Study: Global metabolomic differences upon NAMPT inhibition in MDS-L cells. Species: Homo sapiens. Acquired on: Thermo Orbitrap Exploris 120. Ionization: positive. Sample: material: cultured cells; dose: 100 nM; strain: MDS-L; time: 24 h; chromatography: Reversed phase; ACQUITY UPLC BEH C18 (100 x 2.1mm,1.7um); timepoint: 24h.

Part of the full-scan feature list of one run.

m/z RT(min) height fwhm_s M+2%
101.012 0.24 1.2e5 10 -
169.998 0.24 3.5e4 25 -
246.370 0.24 3.2e4 4 -
114.972 0.24 2.2e5 28 -
303.884 0.24 1.9e5 19 -
149.956 0.24 1.7e5 4 -
292.376 0.24 1.4e5 8 -
266.884 0.24 1.1e5 6 -
275.889 0.24 1.0e5 18 -
159.965 0.24 9.5e4 28 -
255.376 0.24 8.2e4 8 -
273.892 0.24 4.8e4 8 -
113.029 0.24 3.1e4 3 -
265.886 0.24 2.9e4 8 -
252.886 0.25 4.3e4 9 -
291.378 0.25 3.9e4 8 -
163.940 0.25 3.3e4 13 -
161.096 0.25 3.2e4 4 -
112.520 0.25 7.8e4 2 -
208.944 0.26 4.5e4 19 -
283.370 0.26 3.8e4 5 -
159.962 0.26 7.2e4 26 -
270.887 0.26 3.0e4 14 -
119.029 0.27 5.5e4 1 -
227.983 0.27 3.5e4 25 -
179.493 0.27 3.1e4 11 -
91.025 0.28 3.3e4 5 -
173.165 0.28 3.0e4 31 -
148.958 0.28 3.0e4 10 -
79.520 0.28 3.1e4 3 -
112.519 0.29 5.0e4 2 -
87.506 0.29 3.7e4 2 -
149.956 0.29 1.6e5 19 -
98.016 0.29 3.5e4 2 -
119.029 0.30 4.0e4 2 -
113.030 0.30 3.3e4 5 -
120.028 0.31 4.3e4 2 -
217.003 0.31 4.1e4 23 -
264.381 0.31 4.1e4 7 -
259.402 0.32 4.6e4 5 -
87.506 0.32 3.1e4 3 -
161.970 0.32 1.4e5 20 -
91.508 0.32 3.4e4 3 -
186.993 0.35 6.2e4 26 -
91.009 0.35 4.1e4 17 -
87.506 0.35 3.0e4 4 -
68.993 0.36 2.0e5 2 -
236.939 0.36 1.6e5 26 -
184.961 0.36 5.9e4 26 -
119.029 0.36 4.1e4 4 -
101.012 0.38 7.8e4 3 -
74.096 0.39 4.3e5 31 -
68.993 0.39 1.6e5 6 -
112.520 0.39 6.8e4 4 -
101.012 0.41 9.4e4 2 -
115.964 0.41 2.6e5 14 -
98.016 0.42 3.9e4 9 -
117.935 0.42 3.0e4 26 -
119.029 0.43 4.3e4 2 -
289.966 0.43 3.2e4 12 -
156.966 0.44 1.7e5 23 -
112.021 0.44 4.1e4 6 -
284.911 0.44 3.3e4 4 -
120.028 0.44 4.2e4 2 -
187.960 0.44 4.1e4 23 -
204.967 0.44 9.9e4 27 -
101.012 0.45 8.9e4 2 -
111.044 0.45 3.5e4 19 -
119.029 0.46 3.2e4 1 -
190.988 0.46 3.0e4 23 -
112.520 0.47 6.4e4 4 -
199.997 0.47 3.7e4 18 -
91.028 0.48 1.4e5 28 -
101.011 0.48 8.1e4 3 -
120.028 0.48 3.9e4 4 -
120.027 0.49 4.6e4 11 -
101.011 0.50 8.3e4 6 -
254.949 0.50 7.5e4 23 -
273.892 0.50 3.9e4 6 -
88.023 0.51 9.4e4 8 -
119.029 0.52 3.8e4 4 -
118.086 0.53 2.7e5 8 -
119.029 0.54 5.0e4 2 -
82.022 0.54 4.6e4 7 -
159.065 0.54 3.0e4 14 -
519.139 0.54 2.9e4 32 -
301.474 0.55 3.7e4 13 -
291.640 0.56 2.0e5 3 -
467.801 0.56 6.9e4 10 -
210.110 0.56 5.1e4 2 -
263.146 0.56 4.5e5 6 -
68.993 0.56 2.1e5 6 -
300.645 0.56 1.7e5 3 -
308.134 0.56 1.1e5 3 -
485.812 0.56 7.6e4 10 -
220.111 0.56 6.7e4 2 -
83.037 0.57 2.0e5 2 -
176.092 0.57 1.9e5 3 -
199.434 0.57 8.9e4 3 -
188.759 0.57 8.2e4 3 -
129.055 0.57 7.8e4 12 -
279.634 0.57 4.7e4 1 -
219.113 0.57 4.4e4 3 -
181.996 0.57 3.2e4 6 -
204.088 0.57 3.2e4 4 -
98.016 0.57 4.1e4 5 -
155.994 0.57 3.9e4 9 -
112.021 0.57 3.2e4 2 -
177.980 0.57 3.1e4 2 -
68.993 0.57 2.9e5 1 -
74.032 0.57 1.9e5 1 -
142.962 0.57 9.3e4 3 -
194.762 0.57 7.4e4 3 -
97.969 0.57 3.2e4 1 -
229.099 0.58 4.8e5 2 -
94.546 0.58 2.1e5 1 -
287.889 0.58 1.2e5 2 -
255.939 0.58 1.1e5 2 -
101.012 0.58 9.0e4 5 -
103.552 0.58 5.2e4 2 -
103.055 0.58 3.9e4 2 -
119.029 0.58 3.8e4 2 -
305.899 0.58 3.8e4 3 -
234.430 0.58 3.7e4 2 -
110.009 0.58 2.6e5 2 15
74.531 0.58 2.1e5 2 -
343.145 0.58 1.9e5 2 -
100.025 0.58 1.7e5 2 -
94.547 0.58 1.6e5 2 -
72.028 0.58 1.0e5 2 -
240.449 0.58 6.2e4 2 -
82.014 0.58 5.7e4 2 -
273.949 0.58 4.6e4 2 -
82.039 0.58 3.7e4 1 -
97.552 0.58 3.4e4 2 -
71.531 0.58 3.3e4 1 -
89.011 0.58 3.1e4 13 -
123.040 0.59 3.5e5 2 15
95.044 0.59 3.0e5 2 -
94.546 0.59 2.7e5 2 -
112.112 0.59 2.3e5 4 -
132.077 0.59 1.7e5 2 -
152.036 0.59 1.3e5 3 -
169.046 0.59 6.5e4 2 -
146.030 0.59 5.7e4 2 -
242.000 0.59 4.0e4 1 -
85.045 0.59 3.3e4 2 -
102.553 0.59 3.4e5 2 -
93.602 0.59 2.5e5 3 -
96.553 0.59 2.2e5 2 -
102.115 0.59 1.8e5 4 -
74.032 0.59 1.6e5 2 -
91.543 0.59 1.4e5 2 -
229.433 0.59 1.1e5 2 -
89.545 0.59 9.6e4 2 -
71.529 0.59 8.8e4 2 -
91.045 0.59 8.5e4 2 -
141.051 0.59 8.2e4 2 -
84.038 0.59 6.4e4 2 -
250.960 0.59 6.1e4 2 -
103.053 0.59 5.6e4 1 -
244.947 0.59 4.7e4 2 -
227.944 0.59 4.7e4 2 -
305.148 0.60 4.2e5 1 -
129.139 0.60 3.6e5 3 -
65.073 0.60 2.3e5 3 -
85.089 0.60 1.6e5 4 -
307.144 0.60 1.4e5 1 -
208.087 0.60 1.1e5 1 -
147.113 0.60 1.1e5 2 -
210.085 0.60 4.9e4 1 -
236.907 0.61 2.3e5 2 -
253.910 0.61 1.8e5 1 -
225.915 0.61 1.4e5 1 -
238.907 0.61 9.5e4 1 -
374.882 0.61 8.9e4 2 -
184.889 0.61 5.1e4 2 -
408.919 0.61 3.5e5 2 16
340.932 0.61 3.4e5 2 -
440.869 0.61 3.1e5 2 -
204.957 0.61 3.0e5 2 16
372.882 0.61 2.7e5 2 -
476.907 0.61 2.2e5 2 -
508.857 0.61 2.1e5 2 -
612.882 0.61 2.0e5 2 -
306.895 0.61 1.6e5 2 -
275.892 0.61 1.1e5 2 -
307.893 0.61 7.3e4 1 -
510.857 0.61 7.0e4 1 -
308.890 0.61 7.0e4 1 -
349.892 0.61 6.5e4 2 -
361.890 0.61 5.8e4 1 -
342.930 0.61 4.9e4 2 -
544.894 0.62 2.5e5 2 -
140.068 0.62 1.9e5 2 -
759.854 0.62 1.3e5 1 -
793.848 0.62 1.3e5 1 -
712.819 0.62 1.2e5 2 -
442.870 0.62 1.0e5 2 -
911.804 0.62 9.6e4 1 -
884.831 0.62 8.6e4 1 -
809.823 0.62 7.8e4 1 -
895.829 0.62 7.6e4 1 -
221.163 0.62 6.8e4 1 -
963.815 0.62 6.7e4 1 -
578.844 0.62 5.8e4 1 -
646.833 0.62 5.7e4 2 -
689.864 0.62 5.4e4 1 -
157.085 0.62 3.6e4 5 -
576.845 0.62 1.7e5 2 -
644.832 0.62 1.7e5 2 -
657.873 0.62 1.5e5 1 -
827.842 0.62 1.5e5 1 -
193.131 0.62 1.4e5 2 -
122.058 0.62 1.4e5 2 -
843.817 0.62 1.4e5 1 -
270.978 0.62 9.5e4 2 -
775.829 0.62 9.1e4 1 -
540.890 0.62 8.9e4 1 -
673.848 0.62 8.3e4 1 -
877.810 0.62 7.7e4 1 -
493.202 0.62 7.6e4 2 -
945.797 0.62 7.3e4 1 -
467.102 0.62 6.2e4 1 -
173.079 0.62 4.8e4 2 -
952.818 0.62 4.6e4 1 -
221.125 0.62 3.0e4 3 -
779.340 0.62 4.8e5 1 -
365.193 0.62 4.3e5 4 -
847.327 0.62 3.8e5 1 -
881.321 0.62 3.6e5 1 -
185.042 0.62 2.4e5 4 -
820.819 0.62 2.1e5 1 -
684.844 0.62 2.1e5 1 -
643.365 0.62 2.0e5 1 -
680.869 0.62 1.8e5 2 -
691.866 0.62 1.7e5 1 -
888.807 0.62 1.6e5 1 -
567.390 0.62 1.3e5 1 -
748.857 0.62 1.2e5 2 -
166.047 0.62 1.1e5 3 -
532.895 0.62 1.0e5 1 -
816.844 0.62 1.0e5 1 -
780.807 0.62 9.3e4 2 -
765.837 0.62 8.1e4 1 -
869.823 0.62 7.0e4 1 -
180.136 0.62 6.4e4 1 -
181.083 0.62 6.4e4 1 -
195.099 0.62 4.9e4 2 -
264.150 0.62 4.8e4 5 -
583.277 0.62 4.6e4 1 -
106.027 0.62 4.6e4 1 -
922.800 0.63 5.0e5 1 -
813.333 0.63 4.2e5 1 -
915.315 0.63 3.5e5 1 -
949.309 0.63 2.8e5 1 -
725.860 0.63 1.7e5 2 -
256.962 0.63 1.4e5 1 -
472.902 0.63 1.2e5 1 -
861.835 0.63 9.0e4 2 -
383.204 0.63 8.0e4 2 -
106.951 0.63 4.4e5 2 -
600.284 0.63 3.4e5 2 -
135.003 0.63 1.8e5 2 -
166.934 0.64 4.6e5 1 -
441.189 0.64 2.8e5 3 -
168.147 0.64 2.4e5 4 -
185.115 0.64 1.2e5 3 -
160.181 0.64 2.0e5 4 -
72.081 0.64 1.6e5 2 -
204.220 0.64 1.2e5 3 -
215.223 0.65 5.0e5 2 -
468.746 0.65 4.1e5 1 -
408.770 0.65 4.0e5 1 -
150.932 0.65 3.6e5 2 -
582.666 0.66 3.8e5 1 -
158.165 0.66 3.7e5 1 -
522.711 0.66 3.4e5 2 -
328.802 0.66 3.4e5 1 -
466.728 0.66 3.3e5 1 -
640.625 0.66 2.9e5 1 -
642.622 0.66 2.6e5 2 -
698.584 0.66 2.5e5 1 -
362.785 0.66 2.0e5 2 -
580.672 0.66 1.9e5 4 -
638.630 0.66 1.8e5 4 -
478.702 0.66 1.7e5 3 -
674.557 0.66 5.0e5 1 -
400.738 0.66 4.8e5 1 -
192.126 0.66 4.6e5 1 -
554.646 0.66 4.2e5 2 -
396.744 0.66 4.1e5 1 -
672.561 0.66 3.8e5 1 -
514.659 0.66 3.7e5 1 -
516.656 0.66 3.5e5 1 -
676.554 0.66 3.5e5 1 -
732.516 0.66 3.4e5 1 -
574.614 0.66 3.4e5 1 -
572.617 0.66 3.3e5 1 -
562.634 0.66 3.2e5 1 -
734.513 0.66 2.9e5 1 -
612.605 0.66 2.6e5 1 -
678.551 0.66 2.5e5 1 -
700.581 0.66 2.1e5 1 -
644.619 0.66 1.7e5 1 -
736.510 0.66 1.6e5 1 -
114.893 0.66 9.0e4 1 -
264.014 0.66 2.3e5 2 -
624.541 0.67 4.9e5 1 -
214.836 0.67 4.7e5 2 -
590.609 0.67 4.6e5 2 -
680.502 0.67 4.6e5 1 -
112.896 0.67 4.6e5 2 -
798.417 0.67 4.6e5 1 -
800.414 0.67 4.3e5 1 -
648.568 0.67 4.3e5 2 -
416.733 0.67 4.2e5 4 -
212.839 0.67 4.2e5 2 -
796.420 0.67 4.1e5 1 -
636.588 0.67 3.9e5 1 -
502.632 0.67 3.9e5 1 -
720.489 0.67 3.9e5 1 -
750.508 0.67 3.8e5 2 -
402.756 0.67 3.8e5 5 -
682.500 0.67 3.8e5 1 -
646.570 0.67 3.7e5 2 -
452.662 0.67 3.7e5 1 -
626.538 0.67 3.6e5 1 -
612.561 0.67 3.6e5 1 -
684.496 0.67 3.5e5 1 -
528.656 0.67 3.5e5 2 -
670.520 0.67 3.5e5 1 -
740.458 0.67 3.2e5 1 -
678.506 0.67 3.2e5 1 -
334.748 0.67 3.1e5 2 -
320.771 0.67 3.1e5 2 -
788.434 0.67 3.0e5 1 -
686.558 0.67 3.0e5 1 -
704.529 0.67 3.0e5 2 -
568.579 0.67 3.0e5 1 -
578.629 0.67 2.9e5 2 -
534.647 0.67 2.9e5 2 -
510.621 0.67 2.8e5 1 -
496.644 0.67 2.7e5 1 -
738.461 0.67 2.7e5 1 -
554.602 0.67 2.7e5 1 -
98.920 0.67 2.6e5 2 -
560.591 0.67 2.5e5 1 -
586.615 0.67 2.5e5 2 -
660.534 0.67 2.3e5 1 -
742.455 0.67 2.3e5 1 -
764.485 0.67 2.3e5 1 -
868.422 0.67 2.2e5 1 -
736.464 0.67 2.1e5 1 -
614.635 0.67 1.9e5 4 -
766.482 0.67 1.8e5 1 -
191.040 0.67 1.7e5 2 -
288.769 0.67 1.6e5 1 -
438.685 0.67 1.5e5 1 -
462.711 0.67 1.5e5 1 -
644.573 0.67 1.4e5 1 -
404.686 0.67 1.4e5 1 -
154.880 0.67 1.3e5 1 -
922.387 0.67 1.3e5 1 -
860.416 0.67 1.3e5 1 -
522.600 0.67 1.2e5 1 -
810.511 0.67 1.2e5 6 -
726.481 0.67 5.0e5 1 -
844.443 0.67 4.9e5 2 -
588.612 0.67 4.9e5 2 -
150.112 0.67 4.9e5 1 -
748.510 0.67 4.8e5 2 -
620.547 0.67 4.7e5 1 -
628.599 0.67 4.5e5 2 -
602.576 0.67 4.2e5 1 -
378.777 0.67 4.1e5 3 -
240.860 0.67 4.1e5 6 -
694.546 0.67 4.0e5 2 -
706.526 0.67 4.0e5 1 -
842.446 0.67 4.0e5 2 -
658.617 0.67 3.9e5 6 -
147.076 0.67 3.8e5 1 -
746.514 0.67 3.7e5 2 -
520.718 0.67 3.7e5 6 -
192.024 0.67 3.6e5 1 -
846.439 0.67 3.6e5 1 -
578.676 0.67 3.5e5 7 -
864.429 0.67 3.4e5 2 -
714.579 0.67 3.2e5 7 -
866.426 0.67 3.2e5 2 -
728.479 0.67 3.1e5 1 -
650.565 0.67 3.1e5 2 -
358.774 0.67 3.0e5 4 -
274.839 0.67 3.0e5 6 -
592.606 0.67 2.9e5 2 -
708.523 0.67 2.9e5 2 -
276.836 0.67 2.7e5 6 -
784.487 0.67 2.5e5 1 -
636.635 0.67 2.5e5 6 -
271.965 0.67 2.4e5 1 -
